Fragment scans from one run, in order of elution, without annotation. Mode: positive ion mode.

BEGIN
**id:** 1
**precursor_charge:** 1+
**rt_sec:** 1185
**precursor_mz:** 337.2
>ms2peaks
319.2,"100.0"  301.3,"34.4"  337.5,"23.6"  309.1,"8.7"
251.1,"8.7"  252.9,"6.5"  215.0,"6.3"  265.3,"6.1"
134.0,"5.7"  263.2,"5.6"
END

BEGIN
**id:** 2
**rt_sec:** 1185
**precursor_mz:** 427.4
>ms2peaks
268.9,"100.0"  287.2,"34.7"  129.0,"23.8"  141.2,"10.0"
387.4,"8.9"  390.8,"7.9"  386.0,"6.7"  409.1,"6.0"
391.4,"5.9"  246.3,"5.4"
END

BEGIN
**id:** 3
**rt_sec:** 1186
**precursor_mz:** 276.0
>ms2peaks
234.9,"100.0"  276.3,"38.7"  263.5,"30.8"  258.3,"30.0"
259.2,"19.2"  222.8,"18.2"  226.2,"16.9"  257.1,"15.7"
161.2,"12.6"  248.1,"12.5"
END

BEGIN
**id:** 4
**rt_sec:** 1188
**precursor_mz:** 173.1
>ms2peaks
145.0,"100.0"  173.1,"89.1"  131.9,"60.1"  94.9,"52.5"
154.9,"20.8"  143.1,"14.0"  131.0,"13.7"  129.1,"8.3"
158.0,"5.2"  66.9,"4.8"
END

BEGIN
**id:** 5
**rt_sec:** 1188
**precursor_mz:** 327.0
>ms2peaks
250.9,"100.0"  174.9,"16.6"  327.2,"11.6"  309.2,"11.2"
270.1,"8.9"  269.1,"8.0"  308.3,"3.9"  99.0,"3.3"
END

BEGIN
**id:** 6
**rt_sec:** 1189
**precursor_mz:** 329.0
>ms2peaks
252.9,"100.0"  250.9,"64.0"  174.9,"23.4"  310.2,"19.2"
311.2,"11.6"  177.0,"8.5"  237.2,"7.7"  283.1,"7.5"
98.9,"6.5"  205.0,"4.0"
END

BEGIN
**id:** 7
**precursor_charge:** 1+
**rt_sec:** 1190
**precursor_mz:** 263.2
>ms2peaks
245.1,"100.0"  227.1,"24.0"  161.0,"16.4"  146.9,"15.7"
217.1,"12.8"  199.0,"12.0"  163.0,"9.0"  109.0,"8.6"
181.0,"8.4"  209.2,"6.7"
END

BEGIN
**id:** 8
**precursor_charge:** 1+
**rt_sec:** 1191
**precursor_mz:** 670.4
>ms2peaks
635.2,"100.0"  371.2,"77.7"  473.2,"68.2"  653.2,"48.5"
581.2,"38.5"  609.3,"30.1"  652.1,"29.9"  527.1,"29.4"
588.5,"26.5"  329.4,"25.6"
END

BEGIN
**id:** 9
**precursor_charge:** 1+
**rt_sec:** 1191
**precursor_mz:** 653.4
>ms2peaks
636.6,"100.0"  618.2,"79.1"  635.9,"76.9"  637.1,"39.1"
562.5,"38.0"  557.0,"36.8"  278.9,"31.1"  413.4,"17.4"
577.3,"16.9"  552.0,"15.1"
END

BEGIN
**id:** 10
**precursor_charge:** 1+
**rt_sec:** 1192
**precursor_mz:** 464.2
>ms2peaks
365.8,"100.0"  268.0,"69.1"  446.0,"54.8"  349.2,"50.2"
428.1,"47.5"  299.2,"37.2"  383.8,"37.2"  371.2,"24.3"
419.4,"23.9"  251.2,"23.7"
END

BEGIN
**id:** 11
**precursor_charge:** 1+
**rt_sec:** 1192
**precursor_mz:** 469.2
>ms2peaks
371.2,"100.0"  389.3,"53.5"  273.2,"26.3"  451.3,"18.3"
450.7,"14.7"  438.7,"8.8"  433.4,"8.6"  383.3,"8.4"
343.3,"6.4"  388.6,"6.2"
END

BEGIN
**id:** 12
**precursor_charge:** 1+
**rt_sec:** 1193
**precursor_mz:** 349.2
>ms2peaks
331.2,"100.0"  299.2,"66.4"  317.1,"39.8"  281.3,"23.5"
313.1,"14.0"  193.2,"11.8"  197.1,"7.0"  239.2,"6.6"
257.2,"6.1"  223.1,"5.7"
END

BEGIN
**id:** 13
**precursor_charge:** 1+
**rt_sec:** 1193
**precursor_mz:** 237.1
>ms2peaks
219.0,"100.0"  201.1,"43.7"  183.1,"16.9"  195.0,"9.8"
177.0,"9.1"  237.1,"9.0"  196.0,"6.7"  190.8,"6.7"
181.1,"6.5"  141.1,"4.9"
END

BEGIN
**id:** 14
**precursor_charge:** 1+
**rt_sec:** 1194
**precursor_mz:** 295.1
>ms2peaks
201.0,"100.0"  295.1,"23.5"  217.0,"19.6"  235.0,"4.0"
202.0,"3.6"
END

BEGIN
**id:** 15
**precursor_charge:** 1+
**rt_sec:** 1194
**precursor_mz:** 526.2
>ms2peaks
486.0,"100.0"  509.6,"28.4"  478.3,"28.1"  526.2,"18.4"
421.3,"16.4"  386.0,"14.8"  353.2,"13.4"  423.2,"11.4"
484.8,"10.8"  365.1,"10.5"
END

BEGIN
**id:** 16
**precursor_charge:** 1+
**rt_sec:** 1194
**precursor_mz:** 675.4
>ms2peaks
513.3,"100.0"  514.4,"18.2"  365.1,"6.2"  629.0,"5.1"
END

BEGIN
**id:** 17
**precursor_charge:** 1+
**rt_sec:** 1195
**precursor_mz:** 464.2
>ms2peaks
447.3,"100.0"  269.1,"80.0"  446.2,"69.0"  294.9,"65.5"
385.0,"56.1"  366.5,"46.8"  384.3,"40.0"  333.4,"36.2"
171.3,"32.2"  317.7,"28.5"
END

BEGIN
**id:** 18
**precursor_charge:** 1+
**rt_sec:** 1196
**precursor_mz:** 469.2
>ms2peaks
442.5,"100.0"  452.2,"74.6"  451.4,"55.1"  411.3,"40.3"
390.3,"36.9"  461.5,"33.8"  437.1,"32.2"  371.9,"28.9"
349.5,"25.0"  409.3,"24.7"
END

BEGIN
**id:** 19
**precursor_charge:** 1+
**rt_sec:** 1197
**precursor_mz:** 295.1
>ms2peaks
201.0,"100.0"  202.0,"32.6"  217.0,"18.9"  295.0,"16.6"
218.0,"6.8"  235.0,"3.5"
END

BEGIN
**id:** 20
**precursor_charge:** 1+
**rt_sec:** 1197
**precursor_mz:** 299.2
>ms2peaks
281.2,"100.0"  263.2,"52.7"  253.2,"25.7"  185.0,"23.8"
229.1,"18.6"  239.1,"17.5"  199.1,"16.1"  157.1,"13.2"
197.2,"13.0"  171.1,"11.3"
END

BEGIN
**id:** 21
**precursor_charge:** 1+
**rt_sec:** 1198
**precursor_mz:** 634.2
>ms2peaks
357.4,"100.0"  540.7,"94.1"  587.7,"85.1"  560.2,"83.6"
412.3,"81.2"  603.9,"77.8"  295.1,"70.7"  318.1,"62.0"
365.1,"49.1"  482.2,"38.3"
END

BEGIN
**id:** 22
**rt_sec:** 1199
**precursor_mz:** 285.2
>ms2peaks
239.2,"100.0"  267.1,"35.0"  109.0,"22.8"  221.1,"18.2"
203.1,"11.3"  155.1,"9.4"  131.0,"3.7"  127.0,"3.4"
END

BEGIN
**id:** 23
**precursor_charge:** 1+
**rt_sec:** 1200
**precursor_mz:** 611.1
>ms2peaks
317.0,"100.0"  574.9,"16.7"  592.2,"14.9"  564.9,"12.7"
512.9,"8.2"  576.4,"7.9"  480.0,"7.7"  553.6,"6.8"
593.1,"6.6"  267.2,"6.1"
END

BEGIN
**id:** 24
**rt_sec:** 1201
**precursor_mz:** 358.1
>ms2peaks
316.8,"100.0"  339.3,"75.1"  340.3,"19.8"  308.1,"16.2"
334.7,"13.6"  341.4,"13.0"  295.3,"12.7"  313.2,"11.7"
203.0,"10.5"  246.2,"9.7"
END

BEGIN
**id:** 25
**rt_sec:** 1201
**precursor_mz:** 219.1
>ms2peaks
201.0,"100.0"  203.0,"33.2"  219.0,"25.9"  159.0,"24.5"
182.9,"20.3"  173.1,"19.8"  177.1,"16.2"  134.8,"11.7"
198.5,"9.5"  107.0,"7.8"
END

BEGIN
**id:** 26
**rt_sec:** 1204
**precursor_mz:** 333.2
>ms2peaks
315.1,"100.0"  149.0,"89.6"  255.2,"71.8"  273.1,"39.8"
333.3,"24.9"  197.0,"22.2"  297.3,"17.6"  213.2,"13.2"
185.1,"9.5"  187.0,"8.6"
END

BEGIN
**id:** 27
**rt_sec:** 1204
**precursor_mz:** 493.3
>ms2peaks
331.3,"100.0"  475.0,"82.4"  239.2,"47.3"  229.2,"40.8"
434.5,"39.5"  457.4,"38.5"  195.0,"34.9"  257.2,"29.4"
373.0,"27.3"  361.1,"26.6"
END

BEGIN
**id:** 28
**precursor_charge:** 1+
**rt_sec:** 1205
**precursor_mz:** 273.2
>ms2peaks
256.1,"100.0"  168.0,"43.8"  133.1,"43.2"  134.1,"33.7"
228.9,"32.7"  196.0,"23.0"  228.1,"21.8"  166.9,"21.7"
238.2,"18.5"  232.1,"11.3"
END

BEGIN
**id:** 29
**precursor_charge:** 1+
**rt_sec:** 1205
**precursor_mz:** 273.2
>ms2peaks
255.2,"100.0"  133.0,"83.4"  167.0,"58.4"  227.9,"56.4"
237.1,"15.8"  215.1,"10.0"  120.9,"10.0"  273.2,"9.2"
105.0,"8.7"  227.1,"7.8"
END

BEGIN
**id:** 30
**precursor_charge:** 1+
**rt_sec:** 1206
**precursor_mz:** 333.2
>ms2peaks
256.1,"100.0"  149.0,"47.5"  150.1,"44.6"  316.2,"37.1"
274.2,"26.2"  289.3,"18.0"  333.5,"14.9"  298.1,"13.1"
198.3,"10.5"  189.9,"8.2"
END

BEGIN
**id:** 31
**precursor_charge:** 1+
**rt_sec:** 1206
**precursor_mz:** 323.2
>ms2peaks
251.1,"100.0"  305.1,"63.9"  287.1,"34.2"  269.2,"24.5"
323.3,"10.1"  187.2,"9.3"  314.2,"5.4"  233.2,"4.8"
281.2,"4.4"  235.1,"4.3"
END

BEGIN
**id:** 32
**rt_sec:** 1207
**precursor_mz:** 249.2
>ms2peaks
231.2,"100.0"  213.3,"32.0"  147.1,"23.6"  133.2,"21.3"
249.2,"19.5"  203.1,"19.1"  135.1,"16.8"  149.0,"16.0"
193.1,"15.3"  189.1,"14.1"
END

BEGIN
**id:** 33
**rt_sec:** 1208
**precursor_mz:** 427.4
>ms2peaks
269.0,"100.0"  287.2,"47.6"  129.0,"31.0"  385.9,"21.4"
391.2,"13.1"  329.1,"12.4"  408.9,"10.7"  268.3,"10.3"
286.4,"10.2"  315.0,"10.0"
END

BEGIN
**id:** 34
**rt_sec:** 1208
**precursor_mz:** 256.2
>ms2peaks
212.1,"100.0"  238.1,"81.6"  214.2,"79.6"  198.1,"76.2"
213.1,"68.8"  197.0,"37.1"  211.1,"27.4"  215.0,"22.0"
172.2,"20.7"  200.1,"20.2"
END

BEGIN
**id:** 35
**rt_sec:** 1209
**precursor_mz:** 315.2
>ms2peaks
297.1,"100.0"  241.0,"53.1"  315.3,"42.2"  287.1,"26.4"
233.2,"23.0"  255.2,"21.4"  259.1,"15.9"  188.9,"14.9"
279.1,"14.5"  197.4,"14.1"
END

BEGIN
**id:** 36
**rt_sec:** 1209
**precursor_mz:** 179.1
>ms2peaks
151.0,"100.0"  134.0,"17.8"  164.0,"10.5"
END

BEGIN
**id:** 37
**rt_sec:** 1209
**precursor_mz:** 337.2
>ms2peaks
319.3,"100.0"  301.2,"54.3"  211.1,"9.6"  247.2,"9.6"
145.1,"8.6"  205.0,"8.6"  227.0,"7.8"  175.2,"7.3"
183.1,"7.1"  310.3,"7.1"
END

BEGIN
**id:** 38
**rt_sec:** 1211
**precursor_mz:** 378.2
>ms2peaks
231.1,"100.0"  213.1,"40.7"  361.0,"35.4"  148.0,"31.6"
360.2,"19.6"  147.0,"19.4"  129.9,"15.1"  332.3,"10.2"
333.1,"10.0"  227.8,"9.0"
END

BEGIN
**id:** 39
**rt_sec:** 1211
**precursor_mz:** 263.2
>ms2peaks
245.1,"100.0"  199.1,"54.2"  227.1,"49.7"  111.0,"24.3"
221.1,"21.0"  119.0,"20.7"  203.1,"20.2"  131.0,"19.8"
217.1,"19.7"  133.1,"16.5"
END

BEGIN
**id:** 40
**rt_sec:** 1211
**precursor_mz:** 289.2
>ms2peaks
271.1,"100.0"  248.0,"56.7"  257.0,"25.3"  243.0,"24.9"
289.3,"23.8"  259.4,"18.1"  280.2,"17.6"  144.7,"15.1"
217.1,"15.0"  229.1,"14.9"
END

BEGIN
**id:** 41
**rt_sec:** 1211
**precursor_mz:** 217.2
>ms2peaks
185.0,"100.0"  217.1,"66.6"  175.0,"66.2"  156.9,"65.3"
175.9,"29.8"  199.0,"29.2"  73.0,"19.2"  159.1,"17.9"
171.0,"12.8"  189.1,"11.9"
END

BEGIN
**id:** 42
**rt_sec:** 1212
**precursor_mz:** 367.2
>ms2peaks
349.3,"100.0"  367.3,"73.3"  331.2,"41.3"  348.7,"29.9"
321.1,"28.8"  286.3,"21.7"  295.2,"16.1"  326.0,"15.7"
284.4,"15.6"  295.9,"14.5"
END

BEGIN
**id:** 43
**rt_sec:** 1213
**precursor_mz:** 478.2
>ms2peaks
443.1,"100.0"  420.0,"67.4"  177.3,"59.4"  442.0,"48.9"
436.4,"47.0"  459.0,"41.9"  278.2,"39.8"  332.8,"35.3"
425.2,"32.4"  372.3,"31.5"
END

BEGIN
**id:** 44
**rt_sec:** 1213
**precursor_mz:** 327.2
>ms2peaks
309.3,"100.0"  327.2,"65.5"  235.2,"48.1"  237.3,"44.0"
251.0,"21.1"  282.3,"19.3"  291.3,"19.2"  217.2,"17.3"
267.2,"12.3"  213.1,"8.7"
END

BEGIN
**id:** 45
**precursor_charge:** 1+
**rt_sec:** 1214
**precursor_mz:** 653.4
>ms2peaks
635.2,"100.0"  375.0,"79.2"  523.0,"64.3"  634.7,"60.5"
352.4,"58.0"  287.2,"55.6"  636.2,"48.7"  529.1,"34.3"
371.2,"27.3"  199.1,"26.7"
END

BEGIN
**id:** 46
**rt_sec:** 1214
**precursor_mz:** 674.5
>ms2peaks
513.3,"100.0"  466.7,"16.8"  656.6,"15.5"  657.1,"12.9"
366.9,"6.7"  615.4,"4.1"  546.1,"3.7"  390.5,"3.7"
232.9,"3.3"
END

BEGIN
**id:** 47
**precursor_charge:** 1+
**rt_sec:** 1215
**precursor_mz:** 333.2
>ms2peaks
317.1,"100.0"  299.2,"58.3"  149.0,"39.0"  204.9,"29.4"
263.1,"21.0"  291.1,"17.3"  281.3,"17.1"  289.2,"13.4"
293.3,"13.0"  277.3,"9.1"
END

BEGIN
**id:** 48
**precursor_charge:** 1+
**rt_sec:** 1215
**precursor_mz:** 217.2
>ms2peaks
176.9,"100.0"  200.0,"93.6"  176.2,"41.4"  158.1,"37.9"
127.9,"34.2"  197.7,"26.1"  189.1,"23.3"  130.1,"19.4"
201.3,"19.2"  119.1,"18.3"
END

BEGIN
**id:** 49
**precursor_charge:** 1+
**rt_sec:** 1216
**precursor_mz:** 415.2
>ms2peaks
119.0,"100.0"  295.1,"50.3"  133.0,"18.0"  397.1,"13.6"
277.1,"10.4"  127.0,"7.8"  247.1,"7.6"  251.2,"6.8"
151.1,"4.6"  279.1,"4.2"
END

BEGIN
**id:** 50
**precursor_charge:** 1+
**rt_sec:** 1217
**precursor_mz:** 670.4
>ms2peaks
329.3,"100.0"  625.3,"44.4"  652.2,"43.4"  394.2,"35.7"
526.5,"32.3"  653.1,"29.9"  538.2,"28.9"  544.3,"27.0"
438.4,"26.1"  388.9,"23.4"
END

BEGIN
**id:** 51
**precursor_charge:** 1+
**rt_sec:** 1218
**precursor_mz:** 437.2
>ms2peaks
303.1,"100.0"  419.1,"16.6"  437.4,"16.4"  391.1,"14.5"
304.0,"11.3"  407.3,"6.7"  243.2,"6.2"  408.2,"6.2"
425.2,"4.1"  239.1,"3.1"
END

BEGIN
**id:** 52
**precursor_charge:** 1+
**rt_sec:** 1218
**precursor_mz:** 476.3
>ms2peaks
432.0,"100.0"  457.9,"96.4"  415.0,"44.6"  431.4,"24.6"
415.6,"11.1"  363.9,"9.6"  295.3,"7.9"  459.1,"7.5"
372.4,"7.2"  466.9,"6.8"
END

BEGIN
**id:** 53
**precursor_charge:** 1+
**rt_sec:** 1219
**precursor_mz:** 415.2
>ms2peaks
119.0,"100.0"  119.9,"43.4"  295.0,"37.1"  296.0,"29.7"
133.0,"14.6"  278.1,"11.8"  276.9,"11.6"  127.0,"9.8"
398.3,"6.9"  248.0,"6.5"
END

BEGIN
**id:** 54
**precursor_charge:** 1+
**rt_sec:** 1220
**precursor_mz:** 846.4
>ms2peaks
783.6,"100.0"  732.9,"90.9"  431.7,"79.2"  415.0,"77.4"
841.8,"63.4"  846.2,"59.2"  408.4,"40.6"  809.6,"25.6"
800.2,"8.9"
END

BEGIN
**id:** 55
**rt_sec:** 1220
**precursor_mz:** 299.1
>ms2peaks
164.9,"100.0"  281.1,"53.1"  135.0,"23.0"  263.2,"20.1"
128.9,"16.3"  253.2,"15.2"  146.9,"9.2"  207.2,"7.9"
299.2,"7.8"  171.0,"7.8"
END

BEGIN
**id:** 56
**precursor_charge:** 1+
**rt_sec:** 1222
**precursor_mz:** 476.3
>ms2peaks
459.2,"100.0"  433.1,"40.1"  416.1,"37.4"  431.9,"14.4"
441.1,"14.1"  432.5,"14.0"  431.0,"13.8"  405.3,"13.6"
398.7,"10.1"  458.6,"9.3"
END

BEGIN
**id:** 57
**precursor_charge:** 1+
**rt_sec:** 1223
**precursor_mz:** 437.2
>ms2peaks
303.1,"100.0"  437.1,"22.8"  304.1,"16.6"  407.2,"9.9"
END

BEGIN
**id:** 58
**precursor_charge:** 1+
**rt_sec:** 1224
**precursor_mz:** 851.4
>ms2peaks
437.4,"100.0"  438.1,"63.4"  249.1,"16.0"  739.2,"15.2"
851.3,"14.3"  834.6,"12.8"  815.9,"5.2"  644.3,"3.9"
END

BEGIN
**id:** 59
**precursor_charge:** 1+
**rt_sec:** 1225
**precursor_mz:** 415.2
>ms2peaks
119.0,"100.0"  120.0,"85.9"  399.2,"43.7"  381.2,"32.0"
296.1,"25.8"  297.1,"24.1"  133.1,"19.9"  121.1,"19.3"
261.2,"14.7"  283.7,"13.9"
END

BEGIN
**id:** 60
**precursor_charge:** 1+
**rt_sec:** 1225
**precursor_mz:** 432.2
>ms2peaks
417.1,"100.0"  367.1,"56.2"  300.0,"17.2"  367.7,"16.9"
416.0,"13.3"  300.6,"4.1"
END

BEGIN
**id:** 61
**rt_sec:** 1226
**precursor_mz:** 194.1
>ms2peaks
166.0,"100.0"  179.0,"22.5"  194.1,"21.7"  152.9,"17.3"
134.9,"9.6"
END

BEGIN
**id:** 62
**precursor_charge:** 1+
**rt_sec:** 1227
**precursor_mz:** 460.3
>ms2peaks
416.1,"100.0"  417.1,"35.2"  415.0,"11.9"  296.1,"5.8"
380.1,"3.7"
END

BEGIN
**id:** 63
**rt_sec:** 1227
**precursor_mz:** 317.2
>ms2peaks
299.3,"100.0"  281.2,"21.6"  263.1,"16.7"  118.9,"7.9"
317.3,"7.3"  225.3,"7.1"  271.2,"6.6"  205.0,"5.7"
187.1,"5.5"  197.2,"5.0"
END

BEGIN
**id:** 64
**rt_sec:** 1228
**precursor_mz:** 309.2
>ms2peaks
291.1,"100.0"  309.3,"71.4"  273.0,"35.1"  300.2,"29.8"
292.1,"24.6"  249.2,"18.6"  269.2,"16.8"  281.1,"15.8"
288.6,"13.0"  253.2,"12.9"
END

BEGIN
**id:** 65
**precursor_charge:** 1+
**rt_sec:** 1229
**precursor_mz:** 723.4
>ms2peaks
437.2,"100.0"  705.2,"41.7"  723.4,"32.6"  687.1,"13.8"
561.3,"12.8"  677.2,"11.7"  633.4,"11.4"  655.5,"10.9"
309.1,"8.7"  293.3,"6.9"
END

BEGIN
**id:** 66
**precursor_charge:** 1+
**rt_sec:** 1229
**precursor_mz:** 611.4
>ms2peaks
325.1,"100.0"  342.7,"16.5"  307.1,"16.0"  593.4,"6.4"
341.8,"3.8"
END

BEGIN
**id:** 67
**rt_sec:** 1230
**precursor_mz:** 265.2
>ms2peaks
247.1,"100.0"  177.1,"27.6"  229.0,"14.8"  165.0,"13.6"
159.1,"10.9"  195.0,"9.1"  149.1,"7.6"  201.1,"7.5"
219.1,"6.8"  163.0,"5.6"
END

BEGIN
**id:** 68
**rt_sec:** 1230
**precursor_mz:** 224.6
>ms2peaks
177.9,"100.0"  182.9,"31.2"  100.0,"25.2"  165.0,"21.1"
177.0,"13.4"  207.0,"11.4"  224.3,"7.5"  204.0,"7.4"
183.9,"6.8"  164.2,"6.3"
END

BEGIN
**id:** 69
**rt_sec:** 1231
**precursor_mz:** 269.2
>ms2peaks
251.1,"100.0"  171.1,"13.6"  223.2,"10.2"  106.9,"5.5"
233.0,"5.0"  155.1,"4.8"  269.2,"3.2"
END

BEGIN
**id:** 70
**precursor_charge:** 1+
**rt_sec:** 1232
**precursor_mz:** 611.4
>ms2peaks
325.1,"100.0"  326.2,"43.4"  307.2,"13.8"  308.3,"7.8"
566.4,"6.2"  594.4,"5.2"  553.1,"5.1"  603.6,"5.0"
535.6,"4.3"  327.2,"4.2"
END

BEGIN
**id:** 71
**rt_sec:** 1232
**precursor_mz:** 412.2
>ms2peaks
370.4,"100.0"  394.2,"95.6"  395.0,"88.8"  366.4,"81.6"
397.0,"74.1"  412.2,"72.7"  306.2,"69.2"  223.4,"68.0"
179.1,"65.0"  243.2,"48.5"
END

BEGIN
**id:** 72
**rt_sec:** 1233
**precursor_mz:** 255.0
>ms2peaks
87.9,"100.0"  237.1,"58.3"  213.2,"22.4"  130.1,"16.4"
255.1,"12.0"  197.0,"10.6"  205.3,"8.2"  195.0,"8.0"
169.9,"7.7"  211.1,"6.8"
END

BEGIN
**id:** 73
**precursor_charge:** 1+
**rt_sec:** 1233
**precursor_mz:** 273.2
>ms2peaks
255.1,"100.0"  227.9,"75.0"  133.0,"33.1"  213.2,"27.6"
237.2,"26.0"  167.0,"22.6"  227.0,"18.5"  245.1,"8.5"
231.1,"8.1"  273.3,"8.0"
END

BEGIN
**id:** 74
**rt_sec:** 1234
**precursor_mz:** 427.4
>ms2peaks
269.0,"100.0"  287.0,"45.8"  129.0,"26.3"  402.3,"13.2"
315.3,"11.0"  301.0,"10.9"  382.1,"10.2"  321.1,"8.7"
167.2,"7.7"  409.0,"6.9"
END

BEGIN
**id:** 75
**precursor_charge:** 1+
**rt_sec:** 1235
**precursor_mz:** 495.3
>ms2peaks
307.2,"100.0"  241.2,"89.8"  333.2,"81.0"  259.2,"65.8"
451.2,"54.3"  476.9,"53.1"  381.0,"51.9"  459.2,"46.7"
227.1,"44.7"  185.2,"42.5"
END

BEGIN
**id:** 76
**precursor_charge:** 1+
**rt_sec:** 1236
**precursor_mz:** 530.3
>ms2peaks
351.1,"100.0"  495.1,"62.3"  512.4,"58.7"  494.2,"41.4"
333.2,"37.3"  259.4,"24.5"  495.7,"21.6"  303.3,"18.7"
498.2,"18.5"  513.1,"17.1"
END

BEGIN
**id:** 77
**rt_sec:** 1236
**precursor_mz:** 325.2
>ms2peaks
155.0,"100.0"  269.1,"51.7"  251.1,"28.8"  223.1,"19.1"
307.0,"8.5"  268.1,"8.2"  197.1,"7.5"  233.2,"4.6"
325.3,"3.8"
END

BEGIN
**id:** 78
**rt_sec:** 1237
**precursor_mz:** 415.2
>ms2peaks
119.0,"100.0"  295.1,"34.2"  379.2,"22.6"  302.0,"21.3"
369.1,"19.4"  396.8,"15.6"  277.2,"14.6"  133.0,"14.1"
397.4,"13.2"  161.2,"8.7"
END

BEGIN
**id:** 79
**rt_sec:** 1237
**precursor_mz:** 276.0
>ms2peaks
234.9,"100.0"  170.0,"80.0"  257.3,"58.4"  276.1,"40.3"
215.1,"34.8"  147.0,"20.7"  258.1,"20.0"  195.2,"18.2"
218.8,"18.1"  217.9,"17.9"
END

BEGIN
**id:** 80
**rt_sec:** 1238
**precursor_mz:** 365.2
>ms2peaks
347.1,"100.0"  365.3,"82.1"  291.1,"57.9"  348.2,"23.2"
323.9,"21.3"  259.2,"18.1"  329.3,"17.4"  212.3,"16.1"
330.3,"15.1"  320.2,"14.4"
END

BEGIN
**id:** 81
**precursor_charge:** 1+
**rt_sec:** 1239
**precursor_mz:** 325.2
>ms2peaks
155.1,"100.0"  156.1,"92.4"  252.1,"56.3"  224.2,"31.0"
270.2,"16.2"  251.1,"12.6"  234.2,"12.0"  223.1,"10.0"
198.1,"8.1"  308.0,"6.2"
END

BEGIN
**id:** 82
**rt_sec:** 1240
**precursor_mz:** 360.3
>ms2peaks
318.9,"100.0"  342.1,"71.0"  360.2,"62.0"  314.3,"28.6"
200.1,"24.2"  270.1,"22.4"  173.7,"19.3"  213.9,"18.2"
278.3,"17.3"  311.0,"10.9"
END

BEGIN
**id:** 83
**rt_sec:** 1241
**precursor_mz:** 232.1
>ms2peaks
232.2,"100.0"  174.1,"98.6"  106.9,"83.9"  211.4,"73.3"
215.1,"69.5"  214.2,"61.4"  190.9,"55.2"  161.1,"54.7"
213.6,"50.9"  204.1,"37.9"
END

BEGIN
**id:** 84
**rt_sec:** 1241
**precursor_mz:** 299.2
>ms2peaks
281.2,"100.0"  263.2,"42.8"  253.2,"18.3"  239.2,"14.7"
183.0,"12.9"  197.1,"11.4"  199.2,"10.3"  185.1,"9.6"
299.1,"8.0"  143.0,"7.5"
END

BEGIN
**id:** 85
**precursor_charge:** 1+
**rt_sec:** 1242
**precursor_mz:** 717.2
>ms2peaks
265.0,"100.0"  493.1,"87.9"  659.3,"53.1"  453.0,"42.5"
305.0,"29.2"  681.4,"18.3"  698.9,"17.8"  325.2,"16.9"
699.5,"11.5"  673.6,"10.1"
END

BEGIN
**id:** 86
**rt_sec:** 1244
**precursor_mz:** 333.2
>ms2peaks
315.2,"100.0"  149.1,"80.9"  273.3,"56.2"  333.2,"53.5"
255.0,"21.6"  283.1,"16.2"  297.2,"12.4"  305.2,"12.2"
312.9,"12.0"  312.0,"10.6"
END

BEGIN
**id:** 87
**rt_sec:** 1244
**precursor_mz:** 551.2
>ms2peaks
325.1,"100.0"  533.1,"74.3"  514.7,"60.9"  251.4,"46.3"
520.5,"44.6"  423.0,"42.7"  490.4,"41.9"  403.2,"37.5"
269.1,"33.5"  355.3,"28.6"
END

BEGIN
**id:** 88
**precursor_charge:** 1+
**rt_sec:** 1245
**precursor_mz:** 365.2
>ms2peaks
325.2,"100.0"  365.3,"58.0"  247.0,"42.7"  348.2,"41.5"
284.2,"33.8"  291.1,"30.9"  342.6,"29.6"  292.0,"29.4"
321.1,"27.8"  265.3,"27.2"
END

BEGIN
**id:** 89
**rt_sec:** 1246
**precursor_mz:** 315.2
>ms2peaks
297.1,"100.0"  255.2,"52.8"  315.3,"27.4"  241.2,"25.2"
185.2,"15.8"  148.9,"12.6"  274.0,"12.6"  259.1,"11.9"
135.0,"11.1"  273.3,"9.7"
END

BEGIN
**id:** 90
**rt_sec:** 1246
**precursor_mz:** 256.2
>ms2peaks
212.2,"100.0"  211.2,"53.5"  238.1,"47.4"  198.1,"37.2"
200.0,"22.8"  214.2,"21.4"  213.1,"20.9"  197.1,"18.9"
237.1,"17.5"  186.1,"15.5"
END

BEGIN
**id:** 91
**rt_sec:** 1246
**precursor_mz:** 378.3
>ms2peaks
255.2,"100.0"  361.0,"37.3"  360.2,"19.6"  332.8,"17.3"
378.4,"17.3"  199.1,"14.7"  216.7,"10.2"  145.1,"8.1"
343.3,"7.7"  133.0,"6.7"
END

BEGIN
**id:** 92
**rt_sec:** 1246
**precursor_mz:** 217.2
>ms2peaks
199.1,"100.0"  216.9,"91.3"  174.9,"56.3"  156.9,"53.9"
184.9,"45.5"  175.9,"39.0"  171.1,"23.9"  196.4,"20.2"
111.0,"16.1"  204.9,"12.8"
END

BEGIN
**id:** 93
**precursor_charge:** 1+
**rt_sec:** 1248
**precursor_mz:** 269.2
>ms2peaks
108.0,"100.0"  106.9,"68.3"  252.1,"45.8"  225.9,"23.3"
188.1,"10.2"  243.1,"4.2"  224.3,"3.8"  216.2,"3.7"
229.3,"3.7"  161.2,"3.3"
END

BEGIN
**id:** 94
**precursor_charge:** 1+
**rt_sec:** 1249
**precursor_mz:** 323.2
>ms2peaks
305.0,"100.0"  287.0,"60.1"  251.2,"35.8"  323.2,"10.6"
305.7,"8.0"  268.1,"6.0"  294.2,"5.9"  314.3,"4.6"
264.6,"4.0"  304.2,"3.7"
END

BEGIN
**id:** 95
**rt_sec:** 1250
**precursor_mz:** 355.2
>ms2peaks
312.0,"100.0"  337.1,"87.9"  297.1,"61.9"  310.0,"45.4"
277.2,"36.8"  295.2,"36.3"  355.2,"31.2"  294.2,"23.4"
313.2,"20.6"  313.8,"17.5"
END

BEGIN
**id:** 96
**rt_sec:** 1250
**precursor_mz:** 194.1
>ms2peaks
166.0,"100.0"  152.8,"64.4"  194.1,"37.0"  135.0,"24.4"
179.0,"18.7"  99.9,"5.3"  170.8,"3.8"  58.0,"3.6"
173.6,"3.1"
END

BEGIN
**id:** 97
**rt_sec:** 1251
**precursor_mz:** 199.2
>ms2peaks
111.0,"100.0"  199.2,"66.1"  157.9,"17.3"  181.1,"12.6"
68.9,"10.5"  157.0,"6.0"  97.0,"5.2"  121.1,"4.9"
108.1,"4.5"  97.9,"4.2"
END

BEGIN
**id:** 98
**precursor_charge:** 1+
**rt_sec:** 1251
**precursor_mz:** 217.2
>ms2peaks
200.1,"100.0"  176.8,"36.2"  112.0,"18.3"  197.3,"16.2"
206.2,"8.5"  161.9,"8.3"  177.5,"7.7"  111.2,"6.7"
176.0,"6.5"  161.3,"6.1"
END

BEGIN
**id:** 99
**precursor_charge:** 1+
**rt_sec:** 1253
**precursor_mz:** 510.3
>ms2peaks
457.0,"100.0"  322.2,"57.0"  439.0,"56.7"  492.4,"42.4"
429.3,"40.4"  224.3,"33.1"  299.2,"25.4"  247.2,"24.8"
428.6,"22.7"  233.2,"20.4"
END

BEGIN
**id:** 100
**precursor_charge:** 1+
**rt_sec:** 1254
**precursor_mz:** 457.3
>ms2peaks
421.2,"100.0"  439.1,"96.2"  299.2,"33.5"  317.3,"18.2"
281.2,"17.6"  243.2,"10.3"  263.4,"8.1"  397.3,"8.1"
367.8,"7.5"  325.4,"7.5"
END

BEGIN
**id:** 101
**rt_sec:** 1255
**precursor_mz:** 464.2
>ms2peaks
453.2,"100.0"  464.1,"89.1"  447.2,"64.0"  330.1,"55.7"
405.1,"48.9"  382.4,"48.8"  384.2,"43.6"  313.2,"38.6"
362.9,"36.6"  361.0,"36.0"
END

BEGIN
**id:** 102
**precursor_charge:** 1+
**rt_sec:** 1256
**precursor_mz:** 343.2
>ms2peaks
326.2,"100.0"  343.3,"16.2"  307.7,"15.0"  327.0,"9.4"
299.2,"8.1"  295.1,"4.4"  162.4,"4.3"  308.4,"4.0"
276.2,"3.2"  215.6,"3.0"
END

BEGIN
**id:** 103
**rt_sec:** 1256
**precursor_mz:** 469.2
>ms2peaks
371.2,"100.0"  451.4,"79.6"  423.1,"53.1"  281.5,"52.5"
400.0,"51.8"  452.3,"43.2"  381.2,"43.2"  389.2,"38.5"
459.1,"34.6"  433.2,"33.7"
END

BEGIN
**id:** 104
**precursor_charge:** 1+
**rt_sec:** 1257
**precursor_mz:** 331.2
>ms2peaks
313.2,"100.0"  299.2,"52.4"  295.2,"31.5"  263.1,"18.5"
281.3,"14.0"  331.2,"12.7"  188.8,"12.2"  219.1,"9.0"
197.1,"8.8"  185.0,"7.8"
END

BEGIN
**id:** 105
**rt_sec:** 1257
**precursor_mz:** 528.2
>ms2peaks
487.0,"100.0"  509.1,"75.3"  361.3,"39.6"  495.0,"29.9"
444.0,"24.7"  461.1,"22.1"  271.3,"20.4"  385.9,"16.0"
263.3,"13.9"  483.2,"11.2"
END

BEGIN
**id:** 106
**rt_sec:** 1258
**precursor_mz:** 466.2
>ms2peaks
268.3,"100.0"  420.0,"55.9"  336.3,"40.7"  413.3,"40.1"
361.7,"40.0"  383.5,"37.2"  304.3,"32.9"  337.0,"29.4"
448.1,"27.0"  357.4,"25.9"
END

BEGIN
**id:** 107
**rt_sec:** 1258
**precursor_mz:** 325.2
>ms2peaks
155.0,"100.0"  269.1,"98.3"  251.1,"41.0"  268.1,"29.8"
325.2,"21.4"  223.3,"18.8"  307.1,"11.3"  197.2,"7.9"
289.2,"5.1"  233.2,"4.0"
END

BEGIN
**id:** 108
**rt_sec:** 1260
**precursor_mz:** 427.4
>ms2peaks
269.0,"100.0"  381.0,"49.6"  286.9,"41.7"  129.0,"35.6"
409.1,"32.4"  309.4,"15.8"  301.2,"11.9"  398.2,"11.6"
410.0,"9.3"  391.2,"7.4"
END

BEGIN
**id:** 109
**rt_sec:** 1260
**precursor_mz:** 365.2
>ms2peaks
347.3,"100.0"  365.2,"41.8"  346.3,"40.5"  337.1,"24.0"
323.9,"18.9"  301.3,"17.2"  304.5,"16.2"  349.7,"16.0"
148.5,"15.0"  319.1,"14.6"
END

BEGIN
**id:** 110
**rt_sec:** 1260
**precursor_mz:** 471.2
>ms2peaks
453.3,"100.0"  430.2,"87.5"  397.5,"73.5"  309.2,"71.0"
327.1,"66.9"  429.6,"65.2"  425.1,"65.0"  356.3,"62.8"
226.9,"61.0"  439.2,"55.6"
END

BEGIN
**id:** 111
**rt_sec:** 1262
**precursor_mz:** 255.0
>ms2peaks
87.9,"100.0"  237.0,"95.1"  197.1,"91.3"  211.2,"58.1"
213.1,"30.5"  199.1,"22.0"  163.1,"11.8"  130.1,"10.9"
236.1,"10.5"  212.1,"9.4"
END

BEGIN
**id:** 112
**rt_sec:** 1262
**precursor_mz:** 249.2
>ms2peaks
231.1,"100.0"  175.0,"82.4"  192.8,"38.1"  230.0,"35.8"
189.2,"28.1"  249.2,"21.8"  213.0,"16.8"  137.0,"14.7"
221.2,"10.1"  190.4,"9.1"
END

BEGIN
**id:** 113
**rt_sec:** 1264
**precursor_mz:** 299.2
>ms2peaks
281.2,"100.0"  263.2,"34.3"  253.1,"32.2"  239.0,"23.9"
199.1,"22.5"  185.2,"17.4"  299.2,"16.5"  197.2,"15.9"
181.0,"14.0"  229.1,"12.9"
END

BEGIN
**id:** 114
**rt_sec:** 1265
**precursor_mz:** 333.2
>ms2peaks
315.2,"100.0"  297.1,"20.5"  149.2,"19.8"  305.2,"14.0"
273.2,"12.2"  333.2,"12.2"  279.1,"10.7"  199.2,"9.4"
225.3,"8.1"  253.2,"7.1"
END

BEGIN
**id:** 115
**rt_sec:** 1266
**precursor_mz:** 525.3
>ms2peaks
507.1,"100.0"  397.4,"54.8"  455.9,"34.0"  299.6,"28.2"
525.1,"27.5"  442.7,"26.2"  481.3,"23.4"  465.2,"21.9"
444.2,"21.1"  207.4,"20.7"
END

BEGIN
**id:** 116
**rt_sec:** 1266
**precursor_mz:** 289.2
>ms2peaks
271.1,"100.0"  217.1,"33.6"  199.1,"22.9"  268.4,"19.6"
253.2,"17.3"  247.6,"17.0"  181.0,"16.2"  243.2,"13.2"
211.1,"12.7"  145.0,"12.1"
END

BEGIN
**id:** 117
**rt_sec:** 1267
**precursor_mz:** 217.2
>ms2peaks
199.0,"100.0"  217.1,"70.2"  184.9,"61.0"  175.9,"53.8"
157.0,"32.6"  175.0,"24.8"  196.3,"20.3"  181.1,"15.2"
127.1,"14.8"  172.2,"14.4"
END

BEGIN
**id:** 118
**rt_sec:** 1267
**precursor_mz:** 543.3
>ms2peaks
507.1,"100.0"  497.1,"79.2"  462.4,"65.3"  424.7,"51.4"
339.3,"45.9"  413.3,"45.6"  525.0,"45.0"  515.0,"38.8"
451.3,"26.5"  388.8,"23.2"
END

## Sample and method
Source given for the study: sea water
Acquired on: TSQ Vantage (Thermo Scientific)
Sample: material: surface seawater; method: reverse phase LC, TSQ Vantage SRM, ESI; setting: coastal bay, surface water
Title: MetaboLights MTBLS293 - GNPS Metabolites from surface seawater collected in Narragansett Bay
Repository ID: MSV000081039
